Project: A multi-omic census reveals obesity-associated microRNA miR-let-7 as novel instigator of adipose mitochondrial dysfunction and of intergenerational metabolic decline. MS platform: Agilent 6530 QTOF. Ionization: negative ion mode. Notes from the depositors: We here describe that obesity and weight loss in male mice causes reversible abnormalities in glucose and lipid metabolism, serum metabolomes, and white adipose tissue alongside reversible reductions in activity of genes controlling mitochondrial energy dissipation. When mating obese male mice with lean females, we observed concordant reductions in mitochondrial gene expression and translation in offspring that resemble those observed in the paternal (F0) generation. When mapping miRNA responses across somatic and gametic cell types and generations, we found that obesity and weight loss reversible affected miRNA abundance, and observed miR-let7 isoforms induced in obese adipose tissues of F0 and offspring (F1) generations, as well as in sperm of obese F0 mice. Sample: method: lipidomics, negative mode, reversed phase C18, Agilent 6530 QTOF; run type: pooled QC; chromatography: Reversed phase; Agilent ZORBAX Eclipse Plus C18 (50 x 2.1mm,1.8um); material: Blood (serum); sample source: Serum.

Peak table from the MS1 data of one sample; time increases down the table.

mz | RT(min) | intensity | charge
792.860 | 14.05 | 9.2e2 | -
785.010 | 14.05 | 9.7e2 | 1
139.009 | 14.05 | 8.7e2 | -
423.121 | 14.06 | 8.4e2 | -
529.009 | 14.06 | 1.3e3 | -
253.033 | 14.06 | 1.0e3 | -
702.034 | 14.06 | 8.6e2 | -
300.010 | 14.07 | 1.3e3 | -
225.022 | 14.07 | 1.2e3 | -
523.004 | 14.07 | 1.0e3 | -
134.045 | 14.07 | 8.8e2 | -
613.015 | 14.07 | 9.1e2 | -
447.030 | 14.08 | 1.6e3 | -
446.982 | 14.08 | 1.5e3 | -
271.087 | 14.08 | 1.0e3 | -
113.102 | 14.08 | 8.8e2 | -
240.098 | 14.09 | 1.5e3 | -
469.204 | 14.09 | 2.0e3 | -
197.051 | 14.09 | 1.7e3 | -
159.111 | 14.09 | 8.7e2 | -
417.034 | 14.10 | 1.5e3 | -
695.013 | 14.10 | 9.0e2 | -
693.004 | 14.10 | 1.4e3 | -
464.138 | 14.10 | 8.2e2 | -
335.031 | 14.10 | 1.4e3 | -
529.037 | 14.10 | 1.1e3 | -
225.026 | 14.10 | 1.1e3 | -
311.167 | 14.10 | 8.3e2 | -
611.003 | 14.11 | 1.5e3 | -
867.012 | 14.11 | 9.6e2 | -
531.022 | 14.11 | 8.7e2 | -
98.940 | 14.11 | 1.1e3 | -
467.304 | 14.12 | 1.4e3 | -
155.001 | 14.12 | 1.3e3 | -
724.998 | 14.12 | 8.7e2 | -
358.996 | 14.13 | 1.4e3 | -
203.030 | 14.13 | 9.9e2 | -
256.236 | 14.13 | 9.8e2 | -
895.020 | 14.13 | 8.8e2 | -
977.024 | 14.13 | 8.6e2 | -
365.026 | 14.13 | 1.2e3 | -
265.149 | 14.13 | 9.7e2 | -
447.024 | 14.14 | 1.8e3 | 1
289.026 | 14.14 | 9.8e2 | -
212.099 | 14.14 | 9.4e2 | -
469.204 | 14.15 | 1.8e3 | -
101.000 | 14.15 | 1.4e3 | -
218.009 | 14.15 | 1.2e3 | -
695.009 | 14.15 | 9.1e2 | -
308.001 | 14.15 | 1.0e3 | -
203.035 | 14.15 | 1.0e3 | -
321.002 | 14.16 | 1.7e3 | -
551.217 | 14.16 | 1.7e3 | -
276.993 | 14.16 | 1.4e3 | -
813.016 | 14.16 | 1.4e3 | -
775.010 | 14.16 | 8.8e2 | -
472.007 | 14.17 | 1.5e3 | -
253.218 | 14.17 | 1.0e3 | -
620.026 | 14.17 | 9.2e2 | -
387.239 | 14.18 | 1.7e3 | -
283.033 | 14.18 | 1.5e3 | -
732.995 | 14.18 | 9.1e2 | -
389.291 | 14.18 | 8.6e2 | -
692.000 | 14.18 | 8.2e2 | -
155.000 | 14.18 | 1.2e3 | -
613.006 | 14.18 | 8.7e2 | -
539.002 | 14.18 | 1.1e3 | -
159.075 | 14.19 | 1.4e3 | -
134.047 | 14.19 | 8.2e2 | -
469.204 | 14.20 | 1.9e3 | -
554.016 | 14.20 | 1.2e3 | -
241.095 | 14.20 | 8.4e2 | -
218.005 | 14.20 | 1.5e3 | -
587.001 | 14.20 | 1.3e3 | -
529.032 | 14.20 | 1.3e3 | -
633.233 | 14.20 | 1.2e3 | -
663.040 | 14.20 | 1.1e3 | -
785.010 | 14.20 | 1.1e3 | -
732.993 | 14.20 | 8.7e2 | -
1079.984 | 14.20 | 1.2e3 | -
807.001 | 14.20 | 9.5e2 | -
341.112 | 14.20 | 9.1e2 | -
169.060 | 14.20 | 8.6e2 | -
554.009 | 14.21 | 1.5e3 | -
547.018 | 14.21 | 8.4e2 | -
277.184 | 14.21 | 1.7e3 | -
447.029 | 14.22 | 1.7e3 | -
775.010 | 14.22 | 1.0e3 | -
375.174 | 14.22 | 9.1e2 | -
422.131 | 14.22 | 8.6e2 | -
303.002 | 14.22 | 9.3e2 | -
113.100 | 14.22 | 8.5e2 | -
1207.050 | 14.22 | 1.0e3 | -
857.005 | 14.22 | 8.8e2 | -
1119.030 | 14.23 | 1.1e3 | -
341.108 | 14.23 | 9.9e2 | -
769.003 | 14.23 | 9.3e2 | -
472.009 | 14.23 | 1.4e3 | -
352.213 | 14.24 | 1.0e3 | -
98.940 | 14.24 | 1.1e3 | -
301.006 | 14.24 | 1.0e3 | -
227.200 | 14.24 | 8.7e2 | -
997.011 | 14.24 | 8.5e2 | -
311.166 | 14.25 | 9.1e2 | -
766.988 | 14.25 | 9.0e2 | -
471.036 | 14.25 | 1.4e3 | -
271.086 | 14.25 | 1.0e3 | -
253.032 | 14.25 | 9.6e2 | -
203.033 | 14.25 | 9.2e2 | -
814.996 | 14.25 | 9.2e2 | -
253.217 | 14.25 | 9.9e2 | -
629.021 | 14.25 | 8.8e2 | -
499.039 | 14.26 | 1.4e3 | -
718.023 | 14.26 | 1.0e3 | -
520.967 | 14.26 | 1.2e3 | -
217.119 | 14.26 | 8.6e2 | -
529.009 | 14.27 | 1.3e3 | -
365.028 | 14.27 | 1.5e3 | -
711.022 | 14.27 | 8.2e2 | -
469.200 | 14.28 | 1.7e3 | -
283.035 | 14.28 | 1.6e3 | -
528.984 | 14.28 | 1.3e3 | -
487.304 | 14.28 | 1.0e3 | -
277.186 | 14.28 | 1.3e3 | -
155.032 | 14.28 | 1.1e3 | -
605.000 | 14.29 | 1.2e3 | -
422.128 | 14.29 | 1.1e3 | -
777.011 | 14.29 | 9.3e2 | -
209.006 | 14.29 | 8.3e2 | -
253.030 | 14.29 | 1.1e3 | -
271.083 | 14.29 | 1.0e3 | -
256.235 | 14.29 | 8.7e2 | -
464.137 | 14.30 | 9.6e2 | -
745.037 | 14.30 | 1.1e3 | -
113.104 | 14.30 | 9.1e2 | -
159.110 | 14.31 | 9.4e2 | -
282.252 | 14.31 | 9.3e2 | -
687.010 | 14.31 | 9.2e2 | -
977.020 | 14.31 | 8.3e2 | -
311.167 | 14.31 | 1.2e3 | -
551.217 | 14.32 | 1.8e3 | -
471.033 | 14.32 | 1.6e3 | -
457.001 | 14.32 | 8.5e2 | -
554.007 | 14.32 | 1.4e3 | -
602.975 | 14.32 | 1.3e3 | -
692.997 | 14.32 | 1.1e3 | -
718.019 | 14.32 | 1.1e3 | -
225.025 | 14.33 | 1.3e3 | -
308.000 | 14.33 | 1.1e3 | -
179.061 | 14.33 | 9.4e2 | -
277.182 | 14.33 | 1.4e3 | -
265.148 | 14.34 | 1.3e3 | -
447.032 | 14.34 | 2.0e3 | -
383.174 | 14.34 | 1.7e3 | -
469.269 | 14.34 | 1.2e3 | -
288.995 | 14.34 | 9.8e2 | -
446.982 | 14.34 | 1.7e3 | -
611.003 | 14.34 | 1.6e3 | -
100.997 | 14.34 | 1.2e3 | -
159.109 | 14.35 | 8.5e2 | -
113.102 | 14.35 | 8.3e2 | -
101.001 | 14.36 | 1.3e3 | -
282.252 | 14.36 | 9.1e2 | -
203.031 | 14.36 | 1.1e3 | -
155.028 | 14.36 | 9.4e2 | -
467.304 | 14.37 | 1.3e3 | -
119.155 | 14.37 | 1.2e3 | -
551.287 | 14.37 | 8.6e2 | -
539.005 | 14.37 | 9.2e2 | -
225.998 | 14.39 | 9.5e2 | -
422.129 | 14.39 | 8.9e2 | -
867.014 | 14.40 | 8.6e2 | -
390.005 | 14.40 | 1.7e3 | -
253.034 | 14.40 | 1.2e3 | -
225.029 | 14.40 | 1.1e3 | -
271.089 | 14.40 | 9.1e2 | -
469.205 | 14.40 | 1.9e3 | -
311.167 | 14.40 | 9.2e2 | -
358.996 | 14.41 | 1.5e3 | -
613.006 | 14.41 | 1.1e3 | -
277.183 | 14.41 | 1.3e3 | -
469.269 | 14.41 | 1.1e3 | -
301.008 | 14.42 | 9.0e2 | -
240.979 | 14.42 | 1.5e3 | -
538.999 | 14.42 | 1.2e3 | -
265.146 | 14.42 | 9.3e2 | -
159.108 | 14.42 | 9.6e2 | -
98.939 | 14.43 | 8.8e2 | -
283.032 | 14.43 | 1.3e3 | -
520.973 | 14.43 | 8.8e2 | -
293.180 | 14.44 | 1.5e3 | -
551.276 | 14.44 | 1.0e3 | -
449.033 | 14.46 | 8.3e2 | -
283.036 | 14.47 | 1.7e3 | -
554.015 | 14.47 | 1.2e3 | -
134.045 | 14.47 | 8.4e2 | -
